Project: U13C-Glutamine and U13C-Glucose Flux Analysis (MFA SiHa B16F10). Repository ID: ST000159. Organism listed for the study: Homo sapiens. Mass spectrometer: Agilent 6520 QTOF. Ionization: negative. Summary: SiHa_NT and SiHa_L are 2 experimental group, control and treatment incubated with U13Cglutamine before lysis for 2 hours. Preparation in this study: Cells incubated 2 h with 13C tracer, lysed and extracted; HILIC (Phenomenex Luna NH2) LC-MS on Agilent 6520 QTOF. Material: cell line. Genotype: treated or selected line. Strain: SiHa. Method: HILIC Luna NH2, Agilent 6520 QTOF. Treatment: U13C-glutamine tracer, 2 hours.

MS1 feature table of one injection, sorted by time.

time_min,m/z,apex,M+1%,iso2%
18.71,451.306,1.9e3,-,-
18.71,211.916,1.9e3,-,-
18.71,461.291,1.2e3,-,-
18.71,328.058,1.0e3,-,-
18.74,192.952,2.1e3,-,-
18.74,196.994,1.8e3,-,-
18.76,211.078,1.3e3,-,-
18.76,204.913,1.1e3,-,-
18.76,198.962,1.0e3,-,-
18.76,408.825,9.9e2,-,-
18.77,233.044,1.6e3,-,-
18.79,174.059,2.3e3,-,-
18.79,177.037,1.6e3,-,-
18.79,275.881,1.0e3,-,-
18.79,446.781,1.0e3,-,-
18.81,190.901,1.2e3,-,-
18.81,252.868,1.1e3,-,-
18.82,490.798,1.9e3,-,-
18.82,288.912,1.9e3,-,-
18.82,578.818,1.2e3,44,-
18.84,433.293,1.7e3,-,-
18.84,250.872,1.2e3,-,-
18.86,354.854,1.6e3,29,-
18.86,311.094,1.4e3,-,-
18.86,408.819,1.0e3,-,-
18.87,256.962,1.0e3,-,-
18.89,271.881,1.8e3,-,-
18.91,414.871,2.8e3,-,-
18.91,374.853,1.5e3,-,-
18.91,442.871,1.1e3,-,-
18.91,157.124,1.1e3,-,-
18.91,361.190,1.0e3,-,-
18.91,459.304,1.0e3,-,-
18.92,249.022,1.8e3,-,-
18.92,254.960,1.7e3,-,-
18.92,272.092,1.6e3,-,-
18.92,344.038,1.3e3,-,-
18.92,295.890,1.0e3,-,-
18.94,253.022,2.4e3,-,-
18.94,208.072,1.6e3,-,-
